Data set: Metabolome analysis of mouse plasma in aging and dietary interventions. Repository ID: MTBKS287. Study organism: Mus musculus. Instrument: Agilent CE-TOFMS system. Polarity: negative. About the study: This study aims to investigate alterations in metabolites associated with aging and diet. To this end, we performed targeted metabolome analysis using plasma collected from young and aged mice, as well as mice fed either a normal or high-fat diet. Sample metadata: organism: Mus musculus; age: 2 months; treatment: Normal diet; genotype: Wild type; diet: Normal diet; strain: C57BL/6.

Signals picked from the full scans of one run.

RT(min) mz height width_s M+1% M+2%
8.68 92.190 4.9e3 5 - -
8.68 92.291 3.5e3 8 - -
8.68 60.672 3.4e3 4 - -
8.68 61.094 3.4e3 5 - -
8.68 121.662 1.6e3 7 - -
8.68 118.811 1.6e3 7 - -
8.68 121.637 1.6e3 4 - -
8.70 60.382 5.0e3 5 - -
8.71 60.166 7.0e3 18 - -
8.71 120.420 4.1e3 8 - -
8.71 118.035 1.8e3 6 - -
8.73 58.615 3.7e3 5 - -
8.74 60.536 4.1e3 9 - -
8.74 61.659 1.5e3 4 - -
8.75 110.976 5.5e3 7 - -
8.75 58.847 4.2e3 5 - -
8.75 118.374 2.0e3 6 - -
8.75 118.438 1.9e3 8 - -
8.75 208.945 1.6e3 6 - -
8.76 94.018 4.3e3 7 - -
8.76 61.609 1.6e3 5 - -
8.78 196.925 4.9e3 4 - -
8.78 120.587 3.4e3 5 - -
8.78 79.957 2.0e3 5 - -
8.80 124.956 3.6e3 7 - -
8.80 60.627 3.6e3 5 - -
8.82 58.598 3.7e3 5 - -
8.82 118.552 1.9e3 11 - -
8.82 61.563 1.8e3 5 - -
8.82 121.579 1.7e3 5 - -
8.82 62.167 1.3e3 11 - -
8.83 92.256 4.4e3 6 - -
8.83 60.554 4.0e3 4 - -
8.83 60.790 3.0e3 8 - -
8.83 118.728 1.8e3 3 - -
8.84 120.172 7.2e3 6 - -
8.85 124.040 2.3e3 10 - -
8.85 118.084 1.9e3 6 - -
8.87 120.561 3.7e3 6 - -
8.87 134.047 2.3e3 7 - -
8.87 152.063 2.0e3 21 - -
8.88 60.184 6.9e3 25 - -
8.88 92.341 3.1e3 5 - -
8.88 134.044 2.7e3 92 - -
8.88 118.173 2.0e3 5 - -
8.88 121.662 1.5e3 6 - -
8.90 119.840 8.0e3 7 - -
8.90 59.958 7.9e3 12 - -
8.90 60.373 4.9e3 7 - -
8.90 94.991 3.2e3 15 - -
8.90 61.162 2.6e3 5 - -
8.92 92.772 1.3e3 7 - -
8.93 61.746 1.6e3 7 - -
8.95 94.014 4.5e3 5 - -
8.95 58.547 3.3e3 5 - -
8.95 98.971 1.3e3 6 - -
8.96 121.514 1.8e3 5 - -
8.96 72.993 1.6e3 10 - -
8.96 682.020 1.4e3 13 - -
8.97 60.726 3.1e3 9 - -
8.97 72.996 1.5e3 21 - -
8.98 59.913 8.2e3 5 - -
8.98 77.996 4.9e3 31 - -
8.98 120.919 2.6e3 5 - -
9.00 60.355 4.9e3 4 - -
9.00 61.728 1.6e3 5 - -
9.01 121.143 2.9e3 8 - -
9.01 121.303 2.1e3 16 - -
9.02 119.974 6.6e3 6 - -
9.04 92.335 3.0e3 7 - -
9.04 77.022 1.3e3 15 - -
9.05 60.799 3.0e3 9 - -
9.05 92.458 2.1e3 6 - -
9.05 121.252 2.1e3 5 - -
9.06 119.962 6.5e3 7 - -
9.06 118.425 1.9e3 3 - -
9.07 120.172 7.4e3 22 - -
9.07 60.166 7.0e3 19 - -
9.08 94.016 4.6e3 71 - -
9.08 682.030 1.5e3 9 - -
9.10 58.918 4.1e3 5 - -
9.10 120.548 3.6e3 5 - -
9.10 121.765 1.4e3 4 - -
9.12 94.991 2.9e3 7 - -
9.12 62.031 2.4e3 7 - -
9.13 61.929 1.3e3 5 - -
9.15 60.935 2.5e3 7 - -
9.15 61.728 1.5e3 5 - -
9.16 120.305 5.2e3 4 - -
9.16 61.902 1.4e3 9 - -
9.17 118.501 1.9e3 6 - -
9.19 60.148 7.3e3 9 - -
9.19 60.283 5.5e3 7 - -
9.19 61.094 3.2e3 9 - -
9.19 61.235 2.3e3 7 - -
9.19 121.496 1.7e3 9 - -
9.19 118.869 1.6e3 4 - -
9.20 58.749 4.3e3 3 - -
9.20 61.472 1.8e3 7 - -
9.20 121.810 1.4e3 6 - -
